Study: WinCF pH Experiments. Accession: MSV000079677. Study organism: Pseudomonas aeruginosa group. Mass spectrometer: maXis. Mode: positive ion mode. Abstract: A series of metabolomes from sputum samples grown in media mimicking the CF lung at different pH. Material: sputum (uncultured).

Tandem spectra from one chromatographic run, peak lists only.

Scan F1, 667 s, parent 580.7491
strong (>30%): 256.3138 520.6843 522.7001 523.6977
medium (5-30%): 195.1021 284.3505 339.6964 562.6962 578.7711 580.7464

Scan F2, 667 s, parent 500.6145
strong (>30%): 124.1142 193.0334 218.9680 220.1639 244.3100 254.2720 281.0801 346.4161 455.4397 498.5937

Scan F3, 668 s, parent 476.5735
strong (>30%): 343.2892 476.5726
medium (5-30%): 57.9161 109.0976 124.1053 135.0277 166.1530 176.1174 375.2573 414.2493

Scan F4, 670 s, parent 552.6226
strong (>30%): 254.2918 270.2875 282.3264 311.3058 534.5833 550.6388
medium (5-30%): 255.2928 286.3176 492.5658 552.6240

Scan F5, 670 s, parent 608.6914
strong (>30%): 282.3246 283.3257
medium (5-30%): 268.3073 284.3012 285.3061 408.4705 520.5935 552.6097 606.6691 608.6962

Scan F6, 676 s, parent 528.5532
strong (>30%): 525.6102 528.5527
medium (5-30%): 226.2532 254.2857 255.2870 258.2887 272.3237 524.5935 525.4683 526.6115

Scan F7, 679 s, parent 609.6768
strong (>30%): 207.0232 282.3132 283.3179 327.3461 522.5983 590.6320 606.6541 606.6951 607.6541 609.6839

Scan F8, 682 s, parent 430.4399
strong (>30%): 428.3871 430.4416
medium (5-30%): 151.0755 166.1057 174.9407 219.2054 273.1414 366.4008 372.8977 428.4781

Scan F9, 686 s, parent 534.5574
strong (>30%): 254.2842 256.2663 282.3099 284.2943 286.3089 520.5829 532.5399 534.5598
medium (5-30%): 506.9353 531.5615

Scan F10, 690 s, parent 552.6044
strong (>30%): 254.2826 282.3147 550.5967
medium (5-30%): 226.2521 256.2605 264.2628 270.2776 310.3105 535.5535 552.6066

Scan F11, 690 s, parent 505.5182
strong (>30%): 228.2401 256.2599 476.5161 502.5126 503.3659 503.3991 503.5216 505.5151
medium (5-30%): 298.3183 461.0787

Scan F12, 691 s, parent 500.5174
strong (>30%): 500.5176
medium (5-30%): 255.2872 497.5444 498.5490
weak (<5%): 123.1200 177.0210 247.1261 283.3180 498.1838 498.5038

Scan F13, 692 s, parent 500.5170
strong (>30%): 500.5175
medium (5-30%): 498.4976 498.5482
weak (<5%): 125.0975 132.1004 161.1323 174.9957 269.3011 363.2454 492.7505

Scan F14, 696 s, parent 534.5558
strong (>30%): 254.2841 256.2653 280.3198 282.3166 284.2936 285.3018 286.3118 520.5737 532.5483 534.5511

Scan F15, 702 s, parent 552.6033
strong (>30%): 254.2824 270.3136 282.3122 534.5618 550.5917 552.6083
medium (5-30%): 283.3165 284.2960 464.5201 495.5681

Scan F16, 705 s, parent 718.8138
strong (>30%): 184.0722 718.8145
medium (5-30%): 316.1984 402.8324 403.1836 454.5063 482.5238 522.6013 522.6672 716.8012

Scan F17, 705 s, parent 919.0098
strong (>30%): 466.5346 467.5362
medium (5-30%): 468.5394 470.9833 522.5961 523.5969
weak (<5%): 173.1549 468.4803

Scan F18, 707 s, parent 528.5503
strong (>30%): 525.6038 528.5508
medium (5-30%): 148.1169 209.1208 254.2844 255.2879 268.3011 282.3243 394.2216 526.6069

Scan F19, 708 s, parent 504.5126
strong (>30%): 504.5145
medium (5-30%): 111.1332 124.0416 124.0859 135.1174 149.1346 219.1113 228.2284 501.5135 502.5353

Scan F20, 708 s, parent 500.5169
strong (>30%): 500.5180
medium (5-30%): 95.1045 254.2834 255.2987 451.5173 453.4825 497.5752 498.4508 498.4874 498.5758

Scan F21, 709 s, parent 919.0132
strong (>30%): 466.5342
medium (5-30%): 452.4893 467.5371 468.5405 522.5962
weak (<5%): 417.2945 454.4901 455.5042 465.3919 494.5825

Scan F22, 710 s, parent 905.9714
strong (>30%): 452.4821 453.4821 454.4969
medium (5-30%): 455.5032 456.5047 460.2259 494.5643 522.5972 523.6010
weak (<5%): 124.0881

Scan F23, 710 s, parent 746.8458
strong (>30%): 184.0723 466.5367 494.5627 746.8486
medium (5-30%): 185.0754 356.1320 452.4822 522.5992 523.6111 744.8275

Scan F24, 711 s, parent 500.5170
strong (>30%): 497.5738 500.5181
medium (5-30%): 124.0880 127.0750 170.1883 175.0431 226.9507 282.3100 403.0475 498.5350

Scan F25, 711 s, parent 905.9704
strong (>30%): 452.4824 453.4887 454.4969
medium (5-30%): 453.4233 454.3385 455.5003 456.5074 522.5936 523.6038
weak (<5%): 175.1325

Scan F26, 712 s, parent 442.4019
strong (>30%): 442.4039
medium (5-30%): 121.0605 156.0981 162.0496 167.0650 216.1318 242.2879 275.2081 308.1590 322.3425

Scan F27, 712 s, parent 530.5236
strong (>30%): 528.5479
medium (5-30%): 90.9765 124.0833 140.0619 151.0970 266.2820 282.3199 487.3702 497.3979 530.5262

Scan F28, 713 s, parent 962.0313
strong (>30%): 452.4795 453.4829 454.4966 508.5436 509.5467 510.5552 511.5614
medium (5-30%): 455.4994 456.5024 522.5865

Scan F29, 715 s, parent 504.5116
strong (>30%): 504.5110
medium (5-30%): 125.0638 154.0950 256.2639 257.2578 270.3135 451.0551 499.4699 501.5080 502.5274

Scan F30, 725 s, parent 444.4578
strong (>30%): 444.4585
medium (5-30%): 114.1292 133.0969 137.1309 147.1201 155.0676 167.1020 184.9775 221.1591 400.8659
